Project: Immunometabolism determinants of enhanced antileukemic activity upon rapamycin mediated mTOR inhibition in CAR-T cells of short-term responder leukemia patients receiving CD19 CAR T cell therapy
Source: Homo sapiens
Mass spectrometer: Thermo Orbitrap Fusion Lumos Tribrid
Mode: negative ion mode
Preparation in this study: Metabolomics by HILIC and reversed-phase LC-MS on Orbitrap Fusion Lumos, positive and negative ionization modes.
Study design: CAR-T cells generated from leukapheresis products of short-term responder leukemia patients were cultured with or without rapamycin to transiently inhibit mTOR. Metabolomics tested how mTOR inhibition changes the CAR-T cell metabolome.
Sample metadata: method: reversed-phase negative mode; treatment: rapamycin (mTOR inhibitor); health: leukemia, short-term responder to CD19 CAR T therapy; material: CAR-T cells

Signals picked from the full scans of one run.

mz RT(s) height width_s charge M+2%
206.8703 82 8.9e4 12 - -
260.7682 82 8.4e4 9 - -
146.8673 82 8.3e4 9 - -
262.7652 82 7.3e4 9 - -
208.8378 82 7.2e4 9 - -
245.0439 83 2.3e5 10 - -
156.8955 83 1.0e5 26 - -
304.7078 83 9.2e4 6 - -
276.0781 83 7.2e4 7 - -
281.7907 83 7.2e4 13 - -
196.8435 83 3.2e5 3 - -
198.8397 83 1.8e5 4 - -
254.8539 83 1.3e5 12 - -
420.6513 83 8.2e4 11 - -
413.6513 84 6.4e5 4 - -
411.6544 84 6.0e5 4 - -
415.6482 84 4.1e5 4 - -
441.6826 84 3.0e5 4 - -
439.6855 84 2.9e5 4 - -
409.6577 84 2.6e5 4 - -
174.8875 84 2.5e5 13 - -
443.6796 84 1.9e5 4 - -
417.6453 84 1.6e5 4 - -
437.6885 84 1.3e5 4 - -
418.6066 84 1.2e5 4 - -
416.6095 84 1.0e5 4 - -
323.7576 84 8.8e4 9 - -
314.7365 84 8.6e4 12 - -
279.7937 84 8.5e4 14 - -
337.7528 84 8.5e4 8 - -
420.6036 84 7.4e4 4 - -
126.9053 84 4.8e5 4 - -
243.7908 84 1.8e5 12 - -
176.8846 84 9.3e4 13 - -
445.6768 84 8.2e4 4 - -
321.7606 85 1.5e5 8 - -
152.0026 85 1.3e5 5 - -
194.8747 85 1.2e5 18 - -
296.8207 85 7.6e4 11 - -
241.7939 86 3.1e5 12 - -
186.8659 86 2.1e5 16 - -
277.7705 86 2.0e5 10 1 85
190.8628 86 1.1e5 19 - -
197.8948 86 1.1e5 10 - -
128.8816 86 8.4e4 9 - -
290.0887 86 7.6e4 4 - -
338.7625 86 7.3e4 8 - -
231.8636 86 5.9e5 8 - -
233.8606 86 1.9e5 8 - -
188.9080 87 2.3e5 8 - -
299.8511 87 8.0e4 7 - -
334.7940 87 8.0e4 8 - -
126.8811 88 1.1e5 16 - -
247.8582 88 1.1e5 8 - -
223.9020 88 9.9e4 9 - -
190.9050 88 9.2e4 8 - -
197.9022 88 4.0e5 8 - -
180.8999 88 2.3e5 10 - -
203.8445 88 2.3e5 18 - -
251.8225 88 1.8e5 8 - -
187.8740 88 1.6e5 13 - -
170.8710 88 1.6e5 16 - -
136.8947 88 1.3e5 7 - -
136.9099 88 1.3e5 9 - -
189.8707 88 1.1e5 13 - -
358.8201 88 1.1e5 7 - -
172.8680 88 9.9e4 17 - -
332.7968 88 9.5e4 8 - -
348.7915 89 9.1e4 7 - -
342.8252 90 2.0e5 7 - -
199.8990 90 1.5e5 9 - -
665.0695 90 1.1e5 8 1 -
221.9029 90 8.7e4 10 - -
133.0143 90 5.8e5 6 1 -
352.8540 90 3.1e5 6 1 -
204.9024 90 1.2e5 8 - -
309.8799 90 1.1e5 7 - -
307.8563 90 8.1e4 5 - -
420.8416 90 7.6e4 5 - -
206.8405 90 7.3e4 18 - -
261.8510 91 2.9e5 7 1 -
265.8511 91 1.5e5 7 - -
332.0309 91 1.5e5 7 - -
229.8744 91 1.3e5 8 - -
239.9032 91 1.3e5 6 - -
125.8734 91 6.9e5 19 - -
257.8194 91 6.8e5 7 - -
255.8224 91 6.7e5 7 - -
127.8704 91 4.2e5 21 - -
135.9021 91 3.8e5 21 - -
219.8456 91 2.7e5 7 - -
259.8163 91 2.3e5 7 - -
221.8425 91 1.8e5 6 - -
219.8629 91 1.8e5 13 - -
267.8481 91 1.1e5 7 - -
164.9274 91 1.0e5 17 - -
213.8733 91 9.9e4 15 - -
275.8799 91 8.9e4 8 - -
153.8687 92 2.9e5 3 - -
155.8658 92 1.8e5 3 - -
